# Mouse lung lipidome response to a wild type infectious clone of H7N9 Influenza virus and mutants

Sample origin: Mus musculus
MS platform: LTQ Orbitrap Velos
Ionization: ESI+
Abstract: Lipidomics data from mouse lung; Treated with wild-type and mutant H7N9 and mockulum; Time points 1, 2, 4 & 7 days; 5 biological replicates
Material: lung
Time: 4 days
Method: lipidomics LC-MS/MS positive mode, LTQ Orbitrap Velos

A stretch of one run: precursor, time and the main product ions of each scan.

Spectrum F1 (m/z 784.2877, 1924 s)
strong (>30%): 184.014 421.306 599.527 643.670 724.533 725.632 766.647
medium (5-30%): 185.054 364.286 429.057 577.660 697.549 765.703 767.601

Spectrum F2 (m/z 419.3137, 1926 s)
strong (>30%): 127.114 275.128
medium (5-30%): 113.068 141.115 149.031 261.078 279.207 289.057 293.201
weak (<5%): 99.121 307.228

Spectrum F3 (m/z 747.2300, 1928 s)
strong (>30%): 184.012
medium (5-30%): 185.048 463.404 606.734 649.578 728.639 729.645
weak (<5%): 388.314 563.620 687.406 730.707

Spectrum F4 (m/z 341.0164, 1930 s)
strong (>30%): 305.361 323.333 324.813
medium (5-30%): 209.019 281.338 295.267 299.337 322.305 326.054
weak (<5%): 195.225 228.246 256.282 267.269 269.232

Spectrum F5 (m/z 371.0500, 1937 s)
strong (>30%): 355.004
medium (5-30%): 194.951 259.078 328.942 352.984 355.654
weak (<5%): 129.087 146.989 241.179 294.961 310.955

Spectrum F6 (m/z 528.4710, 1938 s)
strong (>30%): 447.375 465.434 470.496 483.425 510.326 511.493
medium (5-30%): 289.204 353.289 407.253 429.459 441.442 468.387 492.385 519.780

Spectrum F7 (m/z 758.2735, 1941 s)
strong (>30%): 183.983 281.005 503.101 698.566
medium (5-30%): 341.074 355.049 429.217 573.694 574.668 617.598 697.854 699.542 739.663 740.617

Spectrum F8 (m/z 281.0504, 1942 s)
strong (>30%): 263.163
medium (5-30%): 123.144 149.085 221.090 235.257 245.151 264.168
weak (<5%): 139.053 141.168 183.122 193.148 197.232 227.135 239.263

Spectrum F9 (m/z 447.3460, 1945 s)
strong (>30%): 141.040 289.075 431.115
medium (5-30%): 99.085 307.150 343.057 429.325 430.340

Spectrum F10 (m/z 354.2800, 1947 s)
strong (>30%): 103.076 175.057 337.239
medium (5-30%): 266.987 336.308

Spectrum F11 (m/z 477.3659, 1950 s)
strong (>30%): 459.287 460.169
medium (5-30%): 154.956 213.133 221.043 363.219 370.105 389.256 417.346 419.344 421.079 432.423 444.286 460.870

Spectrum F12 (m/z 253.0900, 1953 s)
strong (>30%): 195.007 211.076 235.144
medium (5-30%): 59.030 137.086 155.141 169.066 193.110 207.227 217.191 236.078
weak (<5%): 113.083 179.195 225.110

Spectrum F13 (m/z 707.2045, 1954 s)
strong (>30%): 184.007 663.564 690.592
medium (5-30%): 185.036 319.271 523.561 559.499 607.613 627.593 645.471 649.600 650.534 689.860 691.622

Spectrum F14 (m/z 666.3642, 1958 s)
strong (>30%): 509.182 621.307
medium (5-30%): 271.204 279.113 335.175 433.152 453.120 565.244
weak (<5%): 184.073 223.051

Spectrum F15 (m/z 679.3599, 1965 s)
strong (>30%): 184.157 494.595 621.382 661.652 662.547
medium (5-30%): 373.384 549.396 574.946 591.469 616.629 619.515 633.713 634.786 660.761

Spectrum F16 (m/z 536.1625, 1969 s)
strong (>30%): 149.044 281.050 299.060 415.035
medium (5-30%): 167.055 221.083 223.062 239.094 326.963 341.016 344.975 359.027 417.856 476.869

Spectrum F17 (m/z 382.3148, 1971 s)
strong (>30%): 103.052 175.051 364.276
medium (5-30%): 319.322 337.357 346.287 347.319 365.279
weak (<5%): 322.253

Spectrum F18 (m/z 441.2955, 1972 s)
strong (>30%): 269.080 283.124 315.228 381.241 385.285 396.327 423.250 424.321
medium (5-30%): 128.984 301.211 367.206 378.154 383.259 384.386

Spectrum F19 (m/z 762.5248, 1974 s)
strong (>30%): 183.959 577.548 621.579
medium (5-30%): 402.353 481.359 744.599
weak (<5%): 507.206 726.804

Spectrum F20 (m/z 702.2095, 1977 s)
strong (>30%): 184.039 339.312 364.280 429.200 445.252 530.400 644.616 667.105 684.557 685.507
medium (5-30%): 626.195 642.594 657.439 683.786

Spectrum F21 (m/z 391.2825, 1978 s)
strong (>30%): 113.081 148.992 279.129
medium (5-30%): 167.016 261.138 373.358

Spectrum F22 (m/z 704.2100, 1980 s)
strong (>30%): 184.006 686.500
medium (5-30%): 184.823 341.320 447.230 521.630 563.590 574.559 606.637 632.598 672.440 674.358 685.605 687.513

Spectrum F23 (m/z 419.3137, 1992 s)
strong (>30%): 127.095 275.121
medium (5-30%): 113.102 141.084 148.988 261.108 289.120 293.153
weak (<5%): 279.162 307.211

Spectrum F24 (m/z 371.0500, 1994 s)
strong (>30%): 195.035
medium (5-30%): 116.968 268.949 310.996 329.006 371.053
weak (<5%): 353.042

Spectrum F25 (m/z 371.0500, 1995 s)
strong (>30%): 259.132 328.986 355.104
medium (5-30%): 128.978 146.970 194.982 241.112 283.115 295.005 311.098 353.208
weak (<5%): 314.172 325.348 352.270

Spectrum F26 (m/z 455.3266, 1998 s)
strong (>30%): 101.078 133.019 133.027 145.100 148.173 163.794 298.185 315.156 339.717 350.839 437.199

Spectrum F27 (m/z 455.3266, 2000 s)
strong (>30%): 163.080 199.081
medium (5-30%): 145.071 395.329 410.410 437.361 438.315
weak (<5%): 121.101 397.272

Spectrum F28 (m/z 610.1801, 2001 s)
strong (>30%): 285.008 355.068
medium (5-30%): 149.044 221.083 239.094 281.050 299.061 400.983 415.035 418.993
weak (<5%): 167.055 266.998 344.976

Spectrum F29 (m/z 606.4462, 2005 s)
strong (>30%): 588.547
medium (5-30%): 184.022 589.624
weak (<5%): 265.328

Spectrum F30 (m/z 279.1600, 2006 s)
strong (>30%): 205.024
medium (5-30%): 148.988 167.067 243.286 261.244
weak (<5%): 161.121 219.128 221.067 237.244 251.207 262.115

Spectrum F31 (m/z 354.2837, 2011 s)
strong (>30%): 103.065 175.101 337.237
medium (5-30%): 336.297
weak (<5%): 266.986 309.268

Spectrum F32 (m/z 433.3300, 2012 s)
strong (>30%): 85.083 127.094 141.017 275.151 289.239 293.234 307.141 320.997 322.917 415.340
medium (5-30%): 148.955 167.054 376.976 388.411

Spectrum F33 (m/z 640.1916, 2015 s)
strong (>30%): 281.063 297.168 371.043 455.340 582.112 583.258 584.315 595.376 621.549 622.510 623.522
medium (5-30%): 355.123 559.586 576.681

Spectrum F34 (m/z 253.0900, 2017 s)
strong (>30%): 195.002 210.970 235.143
medium (5-30%): 153.132 168.940 192.984 197.202 207.115 217.095 225.107
weak (<5%): 121.023 138.972 189.123 236.005

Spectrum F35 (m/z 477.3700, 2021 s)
strong (>30%): 432.330 459.477 460.213
medium (5-30%): 369.222 370.230 403.333 417.304 419.328 431.369
weak (<5%): 323.401 421.390 433.399 444.400 445.453

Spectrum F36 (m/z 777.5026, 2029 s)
strong (>30%): 184.072 313.272
medium (5-30%): 155.010 185.076 293.225 311.235 385.272 777.501
weak (<5%): 95.085 129.054 183.116 213.163

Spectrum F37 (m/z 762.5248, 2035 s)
strong (>30%): 577.594
medium (5-30%): 184.058 621.582 744.724
weak (<5%): 638.649 727.384

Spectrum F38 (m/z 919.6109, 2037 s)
strong (>30%): 832.695 845.747 859.759 883.750 901.662
medium (5-30%): 577.145 613.296 631.720 647.555 695.639 805.042 827.588 839.533 857.802

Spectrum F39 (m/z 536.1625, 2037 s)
strong (>30%): 149.044 281.050 299.061 415.035
medium (5-30%): 167.055 221.083 223.063 225.042 326.964 341.016 344.975 359.027 417.855 424.210

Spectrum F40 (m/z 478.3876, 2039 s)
strong (>30%): 434.353
medium (5-30%): 433.437 461.416
weak (<5%): 462.390

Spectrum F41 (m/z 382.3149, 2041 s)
strong (>30%): 103.045 175.051 364.358
medium (5-30%): 322.248 336.413 337.353 346.407 365.229
weak (<5%): 266.149 294.157 323.350

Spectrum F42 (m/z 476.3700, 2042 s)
strong (>30%): 431.332 459.228
medium (5-30%): 369.212 458.317
weak (<5%): 221.060

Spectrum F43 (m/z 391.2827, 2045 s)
strong (>30%): 113.089 148.965 279.143
medium (5-30%): 167.000 260.973 373.267

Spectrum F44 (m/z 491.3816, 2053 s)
strong (>30%): 473.405
medium (5-30%): 221.174 333.322 345.391 361.325 403.237 428.411 431.507 433.301 445.508 446.317 449.227 455.279 474.459

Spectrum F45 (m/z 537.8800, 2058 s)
strong (>30%): 419.851 478.863
medium (5-30%): 149.044 281.050 282.051 283.047 299.060 300.061 301.058 304.902 322.913 360.837 417.033 453.856

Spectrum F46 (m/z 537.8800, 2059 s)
strong (>30%): 505.149 520.058 521.155
medium (5-30%): 281.031 282.073 283.052 477.707 478.918 493.469 504.200
weak (<5%): 419.891 503.318

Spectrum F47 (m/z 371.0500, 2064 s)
strong (>30%): 195.035
medium (5-30%): 116.967 268.948 285.008 310.995 329.006 355.068 371.053
weak (<5%): 353.041

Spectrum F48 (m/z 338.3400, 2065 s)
strong (>30%): 303.284 321.287
medium (5-30%): 212.137 240.215 278.254 293.193 320.283
weak (<5%): 123.073 142.146 149.080 177.139 180.102 233.082 265.287

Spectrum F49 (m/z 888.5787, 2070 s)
strong (>30%): 455.422 456.429 703.704 800.642 801.707 857.666 870.751
medium (5-30%): 524.420 591.680 770.607 828.759 830.580 844.571 871.805

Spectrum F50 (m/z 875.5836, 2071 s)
strong (>30%): 690.566 857.530
medium (5-30%): 219.148 770.564 787.702 788.587 789.504 790.631 812.469 815.546 817.637 830.619 844.660 858.587

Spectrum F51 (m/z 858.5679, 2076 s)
strong (>30%): 184.072 207.997 673.510 771.484
medium (5-30%): 120.965 145.009 258.285 532.952 605.036 651.527 766.458
weak (<5%): 170.881 224.189 589.786

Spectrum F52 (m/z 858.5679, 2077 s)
strong (>30%): 673.599 771.538
medium (5-30%): 651.607 672.648 840.702
weak (<5%): 207.890 671.730 760.600 772.382 798.313 799.572 802.549 826.620 841.621

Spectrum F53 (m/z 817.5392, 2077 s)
strong (>30%): 184.072 195.002 313.272 433.230 505.230
medium (5-30%): 176.991 185.075 385.272 407.256 415.220 425.263 487.220 579.264 799.486

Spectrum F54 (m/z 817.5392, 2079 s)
strong (>30%): 433.271 505.271 632.631 799.589
medium (5-30%): 184.067 415.334 487.216 506.384 573.556 576.338 600.598 645.589 772.648 800.642

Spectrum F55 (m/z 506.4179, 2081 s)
strong (>30%): 461.439 488.444
medium (5-30%): 155.129 419.364 425.374 433.385 443.289 460.456 489.349
weak (<5%): 289.048 382.881 409.188 450.350 470.498

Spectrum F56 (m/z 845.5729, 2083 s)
strong (>30%): 184.072 219.173
medium (5-30%): 163.112 217.158 260.163 346.173 505.231 506.233 507.236
weak (<5%): 339.287 340.291 461.248

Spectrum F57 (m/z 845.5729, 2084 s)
strong (>30%): 219.100 564.365 632.298
medium (5-30%): 217.105 346.169 505.411 506.330 507.333 576.350 660.728 688.552 782.571 827.508
weak (<5%): 744.538

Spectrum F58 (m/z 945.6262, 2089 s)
strong (>30%): 362.245 552.469 592.383 714.335 770.656 900.710 927.769
medium (5-30%): 219.161 440.342 468.151 564.237 742.616 885.417 928.801

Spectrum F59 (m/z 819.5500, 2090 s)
strong (>30%): 184.072 339.288 459.246 481.230
medium (5-30%): 120.966 195.002 222.014 337.271 338.274 340.293 361.271 383.253 433.231 507.236

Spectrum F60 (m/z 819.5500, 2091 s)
strong (>30%): 459.355 481.255 634.648 801.642
medium (5-30%): 337.365 338.234 339.333 340.334 433.268 507.346 575.607 633.604 761.631 802.884

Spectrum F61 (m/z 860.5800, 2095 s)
strong (>30%): 675.668 773.506 842.724
medium (5-30%): 503.194 504.338 653.655 657.589 661.615 670.627 762.724 801.700 802.719 842.074 843.751

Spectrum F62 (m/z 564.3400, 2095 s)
strong (>30%): 219.173 260.163 346.175

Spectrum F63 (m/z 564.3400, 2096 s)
strong (>30%): 346.186
medium (5-30%): 219.187 260.153
weak (<5%): 546.562

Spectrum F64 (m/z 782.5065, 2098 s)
strong (>30%): 184.072 219.173 260.163
medium (5-30%): 303.169 346.174
weak (<5%): 203.142

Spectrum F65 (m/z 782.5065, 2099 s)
strong (>30%): 260.153 346.207 564.431
medium (5-30%): 184.033 303.175 563.775
weak (<5%): 219.224 641.683 723.689 764.697

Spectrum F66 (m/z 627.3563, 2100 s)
strong (>30%): 194.978 341.287
medium (5-30%): 433.284 564.433 567.600 569.436 582.463 608.870 609.616 610.536
weak (<5%): 513.272 546.547 581.600 592.602

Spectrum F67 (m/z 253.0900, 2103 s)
strong (>30%): 194.982 210.948 235.139
medium (5-30%): 151.160 165.146 168.991 179.073 193.122 197.096 207.199 209.122 217.169 236.175
weak (<5%): 83.049

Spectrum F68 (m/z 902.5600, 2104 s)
strong (>30%): 603.682 815.553 817.541 884.701 885.601
medium (5-30%): 597.684 620.420 642.632 717.617 763.545 816.482 844.771 857.476 870.721

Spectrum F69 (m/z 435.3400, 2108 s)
strong (>30%): 98.984
medium (5-30%): 109.101 149.022 150.026 210.949 212.946
weak (<5%): 95.085 111.115 123.080 123.116 137.130 151.027 155.009 208.952

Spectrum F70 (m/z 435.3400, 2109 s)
strong (>30%): 127.027 128.094 141.072 142.125 275.219 276.144 277.177 290.166 291.187 295.233 308.236 309.224 322.992 417.362

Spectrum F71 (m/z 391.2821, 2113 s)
strong (>30%): 113.087 148.951 279.116
medium (5-30%): 167.006 261.018 373.322

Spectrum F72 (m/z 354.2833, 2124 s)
strong (>30%): 103.089 175.072 337.245
medium (5-30%): 336.291
weak (<5%): 309.263

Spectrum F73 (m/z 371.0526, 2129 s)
strong (>30%): 329.052 355.100
medium (5-30%): 129.048 147.016 195.051 241.140 259.194 295.134 311.018 325.379 353.134

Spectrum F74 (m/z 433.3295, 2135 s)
strong (>30%): 85.118 127.062 141.081 275.085 289.087
medium (5-30%): 99.105 148.965 293.134 307.168

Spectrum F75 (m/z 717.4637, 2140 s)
strong (>30%): 194.934 523.505 545.454
medium (5-30%): 563.577 619.647 654.002 699.602
weak (<5%): 461.301 657.539

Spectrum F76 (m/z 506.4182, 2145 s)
strong (>30%): 461.337 488.461
medium (5-30%): 155.128 419.307 443.299 446.264 489.363
weak (<5%): 141.097 376.334 407.320 448.349 471.111 487.685 490.210

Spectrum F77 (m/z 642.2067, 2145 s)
strong (>30%): 237.078 355.068
medium (5-30%): 100.112 221.084 223.063 281.049 285.008 299.060 341.017 359.026 397.941
weak (<5%): 461.864 567.091 631.895

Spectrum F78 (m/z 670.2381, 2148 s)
strong (>30%): 355.034 371.081 445.121 593.097
medium (5-30%): 223.001 369.186 370.310 407.063 429.052 463.159 464.120 571.424 577.150 607.181

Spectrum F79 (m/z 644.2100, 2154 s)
strong (>30%): 373.107 595.087
medium (5-30%): 223.062 355.042 356.121 357.059 371.060 372.082 445.156 446.113 447.092 578.992 609.142
weak (<5%): 626.582

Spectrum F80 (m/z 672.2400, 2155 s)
strong (>30%): 355.032 357.039 373.088 447.117 595.019
medium (5-30%): 222.962 356.180 371.047 372.133 445.061 446.175 579.042 609.150 654.481

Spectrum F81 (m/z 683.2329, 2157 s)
strong (>30%): 559.588 585.612 619.792 620.556 623.580 624.577 637.737 638.423 665.610
medium (5-30%): 498.592 606.549 625.638 664.632 666.550

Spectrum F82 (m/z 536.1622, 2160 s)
strong (>30%): 149.044 281.050 299.060 415.035
medium (5-30%): 167.055 221.083 223.062 239.094 326.964 341.017 344.975 359.027 417.855
weak (<5%): 476.870

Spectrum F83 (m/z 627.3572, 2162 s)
strong (>30%): 341.339
medium (5-30%): 195.034 203.057 269.292 564.440 567.411 569.488 608.649 609.493
weak (<5%): 339.347 371.300 546.646 551.472 553.416

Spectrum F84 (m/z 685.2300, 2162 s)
strong (>30%): 149.044 221.083 225.042 341.017 342.018 355.069 356.069 359.027 360.028 430.087
medium (5-30%): 239.094 285.008 401.984 429.087

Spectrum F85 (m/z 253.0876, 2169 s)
strong (>30%): 195.035 211.045 235.142
medium (5-30%): 169.079 193.107 197.155 207.233 217.175
weak (<5%): 123.106 175.136 177.073 189.110 225.095 235.930

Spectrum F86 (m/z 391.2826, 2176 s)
strong (>30%): 149.011 279.118
medium (5-30%): 113.081 166.961 261.002 373.370

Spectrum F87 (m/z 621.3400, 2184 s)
strong (>30%): 415.178 621.345
medium (5-30%): 225.067 229.098 239.082 337.192
weak (<5%): 161.096 173.035 281.129 285.160 295.145 351.207 433.152 565.284

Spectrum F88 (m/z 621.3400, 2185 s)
strong (>30%): 415.202 565.320
medium (5-30%): 224.993 229.022 239.018 337.156 509.323
weak (<5%): 160.989 173.022 281.110 295.194 351.215 416.232 433.178

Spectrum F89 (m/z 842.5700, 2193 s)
strong (>30%): 624.579 625.577
medium (5-30%): 623.596 657.660 702.581 824.489
weak (<5%): 779.627 797.593

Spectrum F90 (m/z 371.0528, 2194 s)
strong (>30%): 328.988 355.072
medium (5-30%): 129.029 146.979 195.077 241.121 259.150 294.990 310.977 325.318 353.106 355.695
weak (<5%): 326.274 352.279

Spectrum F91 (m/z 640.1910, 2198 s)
strong (>30%): 280.983 297.038 355.062 583.300 595.002
medium (5-30%): 299.004 371.146 373.014 455.324 576.589 577.571 582.419 621.536 622.481
